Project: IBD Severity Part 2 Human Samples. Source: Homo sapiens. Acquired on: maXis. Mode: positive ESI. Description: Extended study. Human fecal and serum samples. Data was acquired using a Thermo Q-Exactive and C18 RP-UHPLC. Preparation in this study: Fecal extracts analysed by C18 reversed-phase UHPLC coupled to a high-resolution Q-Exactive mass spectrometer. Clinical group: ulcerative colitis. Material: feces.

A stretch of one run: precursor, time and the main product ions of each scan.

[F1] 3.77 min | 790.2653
120.0829 / 23; 136.0757 / 20; 289.1516 / 32; 303.1708 / 48; 345.1418 / 73; 426.0605 / 19; 486.1579 / 26; 500.1623 / 23; 588.1357 / 20; 603.1356 / 35; 604.1342 / 34; 621.1454 / 71; 622.1526 / 39; 635.0941 / 39; 635.1613 / 1000; 636.1650 / 410; 637.1627 / 151; 638.1609 / 64; 653.1725 / 147; 654.1649 / 33; 758.2299 / 148; 759.2297 / 71

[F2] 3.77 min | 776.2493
180.1006 / 126; 216.1009 / 58; 216.1609 / 54; 228.1382 / 83; 291.0789 / 75; 303.1686 / 148; 357.1759 / 135; 472.1008 / 125; 473.1035 / 54; 499.5599 / 53; 511.2533 / 64; 512.2018 / 55; 624.3285 / 133; 635.1630 / 1000; 636.1612 / 302; 637.1700 / 117; 638.1664 / 52; 639.1511 / 181; 641.1655 / 52; 758.2238 / 104; 759.2476 / 73; 776.2403 / 188

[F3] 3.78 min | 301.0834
78.0358 / 66; 84.0840 / 31; 106.0285 / 310; 107.0322 / 37; 108.0316 / 22; 124.0376 / 1000; 124.0725 / 75; 125.0400 / 47; 138.0917 / 25; 140.1062 / 26; 170.0623 / 34; 180.1010 / 301; 181.1076 / 24; 227.0860 / 35; 229.0648 / 36

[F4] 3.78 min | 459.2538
86.0940 / 289; 89.0585 / 398; 124.0778 / 197; 153.0825 / 231; 166.0874 / 249; 180.1004 / 1000; 185.1657 / 383; 199.1813 / 313; 213.1577 / 206; 227.1790 / 199; 233.1755 / 211; 245.1856 / 550; 303.1686 / 217; 317.1140 / 338; 331.1507 / 239; 393.2099 / 219; 396.2874 / 209; 414.2992 / 535; 415.3089 / 328; 428.2284 / 221; 435.2199 / 264; 437.2339 / 224

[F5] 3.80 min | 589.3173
89.0588 / 31; 111.0401 / 11; 133.0853 / 59; 134.0883 / 13; 177.1093 / 17; 180.1021 / 21; 199.0953 / 10; 229.1488 / 10; 239.1489 / 10; 243.1250 / 14; 263.1407 / 12; 273.1556 / 9; 303.1687 / 33; 317.1101 / 14; 349.1868 / 10; 422.2098 / 15; 586.2230 / 11; 586.3029 / 188; 586.8043 / 71; 587.3058 / 27; 587.8126 / 21; 589.3120 / 1000

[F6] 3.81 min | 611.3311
89.0579 / 32; 133.0836 / 32; 177.1122 / 22; 180.1020 / 13; 239.1515 / 14; 303.1748 / 32; 305.1570 / 15; 319.1631 / 18; 327.2026 / 16; 331.1756 / 12; 341.1465 / 12; 450.1339 / 18; 468.1425 / 17; 470.1301 / 13; 565.2278 / 18; 576.1905 / 19; 608.3179 / 228; 608.8173 / 73; 609.2160 / 26; 609.3215 / 56; 609.8221 / 17; 611.3269 / 1000

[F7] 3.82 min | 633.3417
133.0856 / 30; 166.0861 / 53; 180.1007 / 32; 187.1406 / 23; 273.1600 / 46; 301.1544 / 81; 303.1709 / 68; 312.1888 / 23; 319.1644 / 217; 320.1676 / 32; 341.1439 / 43; 343.1580 / 42; 437.2380 / 23; 498.1896 / 25; 511.2341 / 25; 627.2731 / 26; 630.3268 / 216; 630.8366 / 163; 631.2813 / 27; 631.3333 / 66; 631.8340 / 32; 633.3380 / 1000

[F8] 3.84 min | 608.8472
89.0587 / 296; 133.0854 / 632; 155.0732 / 112; 177.1114 / 276; 180.1017 / 221; 229.1497 / 125; 287.0671 / 151; 287.1487 / 211; 303.1703 / 358; 343.1699 / 157; 349.1754 / 159; 393.2046 / 302; 437.2361 / 195; 451.1375 / 107; 452.1405 / 151; 525.2867 / 115; 575.1979 / 1000; 576.1968 / 264; 577.1868 / 182; 589.2903 / 131; 600.3359 / 150; 607.3084 / 332

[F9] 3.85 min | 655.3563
133.0848 / 47; 177.1139 / 16; 180.1034 / 18; 215.1398 / 14; 221.1359 / 31; 303.1333 / 30; 303.1794 / 30; 304.1715 / 31; 305.1522 / 15; 319.1654 / 20; 341.1433 / 23; 349.1781 / 31; 393.2150 / 21; 444.7182 / 17; 499.7032 / 15; 569.3275 / 15; 578.4051 / 14; 646.2672 / 17; 652.3418 / 145; 652.8419 / 61; 653.3505 / 33; 655.3516 / 1000

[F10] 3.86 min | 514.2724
124.0748 / 24; 129.1054 / 18; 133.0888 / 16; 166.0838 / 18; 180.1011 / 43; 187.1078 / 25; 225.1541 / 17; 229.1552 / 110; 270.1853 / 28; 287.1454 / 19; 301.1562 / 18; 303.1697 / 83; 325.1825 / 16; 334.0863 / 17; 349.1790 / 21; 375.0875 / 17; 391.1892 / 18; 394.1297 / 18; 511.2569 / 93; 511.7568 / 28; 512.2627 / 18; 514.2680 / 1000

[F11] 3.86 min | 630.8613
89.0596 / 508; 113.0544 / 167; 131.0690 / 122; 133.0847 / 1000; 134.0908 / 125; 177.1101 / 619; 221.1367 / 156; 243.1218 / 118; 287.1434 / 215; 288.1492 / 115; 303.1659 / 287; 305.1577 / 149; 331.1858 / 111; 349.1926 / 222; 371.1854 / 162; 375.2027 / 119; 437.2357 / 202; 481.2577 / 172; 506.2553 / 155; 547.2751 / 134; 622.3452 / 360; 623.3499 / 105

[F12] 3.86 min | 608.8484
89.0589 / 628; 133.0846 / 739; 175.0975 / 195; 177.1118 / 536; 243.1218 / 160; 263.1465 / 204; 303.1712 / 577; 305.1587 / 155; 359.1621 / 1000; 360.1629 / 205; 464.2156 / 192; 465.2268 / 274; 482.2282 / 898; 483.2333 / 493; 484.2370 / 338; 575.1998 / 534; 589.2966 / 385; 589.3413 / 151; 590.3063 / 279; 591.3112 / 172; 607.2328 / 222; 607.3149 / 644
